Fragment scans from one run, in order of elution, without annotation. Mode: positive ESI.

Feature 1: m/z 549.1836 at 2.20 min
| mass | intensity |
| --- | --- |
| 195.087 | 100 |
| 163.039 | 31 |
| 196.091 | 13 |
| 164.041 | 5 |

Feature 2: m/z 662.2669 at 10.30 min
| mass | intensity |
| --- | --- |
| 493.350 | 100 |
| 494.353 | 27 |
| 327.253 | 21 |
| 349.235 | 14 |
| 495.353 | 5 |
| 328.257 | 5 |
| 127.113 | 4 |
| 284.816 | 3 |
| 350.240 | 2 |

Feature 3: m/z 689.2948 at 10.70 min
| mass | intensity |
| --- | --- |
| 521.382 | 100 |
| 522.383 | 35 |
| 355.285 | 12 |
| 377.271 | 7 |
| 327.252 | 6 |
| 349.235 | 5 |
| 523.391 | 5 |
| 127.112 | 4 |
| 378.268 | 3 |
| 356.286 | 3 |

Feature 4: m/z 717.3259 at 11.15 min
| mass | intensity |
| --- | --- |
| 549.412 | 100 |
| 550.416 | 35 |
| 355.285 | 12 |
| 377.268 | 8 |
| 383.313 | 7 |
| 551.417 | 6 |
| 405.300 | 5 |
| 356.288 | 4 |
| 155.146 | 3 |
| 406.304 | 2 |

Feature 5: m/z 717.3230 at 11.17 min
| mass | intensity |
| --- | --- |
| 549.413 | 100 |
| 550.415 | 37 |
| 355.284 | 12 |
| 377.267 | 8 |
| 551.420 | 6 |
| 356.287 | 5 |
| 383.314 | 5 |
| 405.296 | 4 |
| 155.145 | 4 |
| 384.322 | 3 |

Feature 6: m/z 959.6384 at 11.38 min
| mass | intensity |
| --- | --- |
| 959.638 | 100 |
| 903.743 | 10 |
| 591.377 | 5 |
| 649.413 | 5 |
| 475.285 | 4 |
| 417.239 | 4 |
| 904.726 | 4 |
| 881.573 | 3 |
| 707.457 | 3 |
| 533.328 | 3 |
| 765.491 | 3 |
| 939.629 | 3 |
| 957.181 | 3 |
| 117.090 | 3 |
| 157.125 | 3 |
| 823.557 | 3 |
| 258.162 | 3 |

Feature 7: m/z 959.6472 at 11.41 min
| mass | intensity |
| --- | --- |
| 959.641 | 100 |
| 903.747 | 8 |
| 591.379 | 7 |
| 533.335 | 6 |
| 475.291 | 6 |
| 957.656 | 6 |
| 877.722 | 5 |
| 904.748 | 5 |
| 649.416 | 5 |
| 87.045 | 5 |
| 765.486 | 4 |
| 881.575 | 3 |
| 823.552 | 3 |
| 766.485 | 3 |
| 957.152 | 3 |
| 707.460 | 3 |
| 229.147 | 3 |
| 417.248 | 3 |

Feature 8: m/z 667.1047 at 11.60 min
| mass | intensity |
| --- | --- |
| 667.104 | 100 |
| 649.416 | 9 |
| 423.270 | 8 |
| 311.296 | 8 |
| 481.806 | 7 |
| 481.311 | 7 |

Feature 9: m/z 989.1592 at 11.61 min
| mass | intensity |
| --- | --- |
| 989.163 | 100 |
| 765.501 | 8 |
| 707.454 | 6 |
| 157.121 | 6 |
| 200.126 | 6 |
| 591.371 | 5 |
| 87.045 | 5 |
| 881.597 | 5 |
| 986.688 | 4 |
| 132.101 | 4 |
| 986.181 | 4 |
| 824.550 | 4 |
| 877.705 | 4 |
| 307.263 | 4 |

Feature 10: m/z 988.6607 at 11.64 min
| mass | intensity |
| --- | --- |
| 988.661 | 100 |
| 475.289 | 7 |
| 200.123 | 6 |
| 765.501 | 6 |
| 307.270 | 6 |
| 939.634 | 5 |
| 591.367 | 5 |
| 986.678 | 5 |
| 592.369 | 5 |
| 881.584 | 5 |

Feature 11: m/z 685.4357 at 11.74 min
| mass | intensity |
| --- | --- |
| 685.435 | 100 |
| 609.401 | 1 |

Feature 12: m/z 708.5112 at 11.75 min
| mass | intensity |
| --- | --- |
| 607.392 | 100 |
| 663.454 | 82 |
| 551.328 | 73 |
| 495.264 | 64 |
| 608.395 | 44 |
| 552.331 | 31 |
| 664.454 | 29 |
| 496.269 | 19 |
| 439.201 | 14 |
| 665.454 | 7 |
| 609.398 | 5 |
| 553.335 | 4 |
| 440.207 | 4 |
| 607.293 | 3 |
| 705.461 | 3 |
| 497.271 | 3 |
| 708.505 | 2 |

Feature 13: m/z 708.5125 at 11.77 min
| mass | intensity |
| --- | --- |
| 607.391 | 100 |
| 551.330 | 97 |
| 663.454 | 95 |
| 495.265 | 71 |
| 608.394 | 43 |
| 664.456 | 42 |
| 552.332 | 31 |
| 496.271 | 21 |
| 439.203 | 14 |
| 665.461 | 12 |
| 609.398 | 8 |
| 553.339 | 6 |
| 497.273 | 6 |
| 440.212 | 4 |
| 686.116 | 2 |
| 708.504 | 2 |

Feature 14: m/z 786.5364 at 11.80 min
| mass | intensity |
| --- | --- |
| 124.087 | 100 |
| 125.088 | 10 |
| 663.454 | 10 |
| 495.267 | 8 |
| 607.390 | 8 |
| 551.337 | 8 |
| 123.090 | 7 |
| 128.107 | 6 |
| 126.102 | 4 |
| 608.397 | 4 |
| 496.273 | 4 |

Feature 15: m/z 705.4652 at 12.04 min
| mass | intensity |
| --- | --- |
| 705.468 | 100 |
| 533.332 | 17 |
| 452.281 | 8 |
| 690.465 | 8 |
| 568.369 | 7 |
| 417.250 | 7 |
| 495.271 | 7 |
| 626.405 | 6 |

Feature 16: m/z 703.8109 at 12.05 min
| mass | intensity |
| --- | --- |
| 417.244 | 100 |
| 649.412 | 97 |
| 591.367 | 95 |
| 690.461 | 92 |
| 510.331 | 88 |
| 423.759 | 84 |
| 394.243 | 75 |
| 533.344 | 74 |
| 690.119 | 70 |
| 592.385 | 64 |

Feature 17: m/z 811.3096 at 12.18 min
| mass | intensity |
| --- | --- |
| 811.311 | 100 |
| 409.268 | 10 |
| 583.897 | 10 |
| 612.414 | 9 |
| 415.939 | 9 |
| 435.293 | 9 |
| 467.310 | 9 |
| 757.533 | 8 |
| 496.326 | 7 |
| 186.121 | 7 |
| 438.290 | 7 |
| 641.431 | 7 |
| 473.979 | 6 |
| 447.297 | 6 |
| 525.852 | 6 |
| 795.538 | 6 |
| 493.322 | 6 |
| 583.376 | 6 |

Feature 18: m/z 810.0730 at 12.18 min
| mass | intensity |
| --- | --- |
| 473.976 | 100 |
| 467.309 | 95 |
| 554.368 | 95 |
| 175.131 | 70 |
| 670.964 | 68 |
| 641.939 | 65 |
| 438.280 | 64 |
| 474.314 | 64 |
| 613.417 | 64 |
| 377.240 | 63 |
| 525.362 | 62 |
| 186.125 | 62 |
| 670.450 | 61 |
| 758.024 | 58 |
| 757.517 | 56 |
| 612.924 | 55 |
| 699.980 | 52 |
| 380.247 | 50 |

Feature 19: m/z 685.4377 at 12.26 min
| mass | intensity |
| --- | --- |
| 685.438 | 100 |
| 683.440 | 9 |
| 176.065 | 6 |

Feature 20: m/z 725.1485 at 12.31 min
| mass | intensity |
| --- | --- |
| 725.146 | 100 |
| 685.438 | 50 |
| 686.444 | 20 |
| 710.133 | 9 |
| 423.264 | 9 |
| 709.803 | 7 |
| 709.485 | 5 |
| 568.365 | 5 |
| 591.373 | 5 |
| 475.277 | 5 |
| 135.006 | 5 |
| 417.250 | 4 |

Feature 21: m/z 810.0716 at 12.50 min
| mass | intensity |
| --- | --- |
| 473.980 | 100 |
| 554.372 | 79 |
| 612.407 | 68 |
| 641.934 | 59 |
| 551.364 | 57 |
| 409.268 | 54 |
| 496.330 | 54 |
| 454.968 | 50 |
| 474.317 | 45 |
| 493.336 | 43 |
| 117.091 | 38 |
| 795.546 | 38 |
| 787.040 | 35 |
| 554.875 | 34 |
| 228.814 | 33 |
| 215.143 | 33 |
| 416.276 | 32 |
| 641.447 | 31 |

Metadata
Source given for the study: food metagenome
Mass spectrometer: maXis
Sample: material: bai antioxidant cocofusion; beverage category: coconut; method: C18 RP-UHPLC, positive mode, Bruker maXis Impact; extract: ethanol extraction
Data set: GFOP beverage
MassIVE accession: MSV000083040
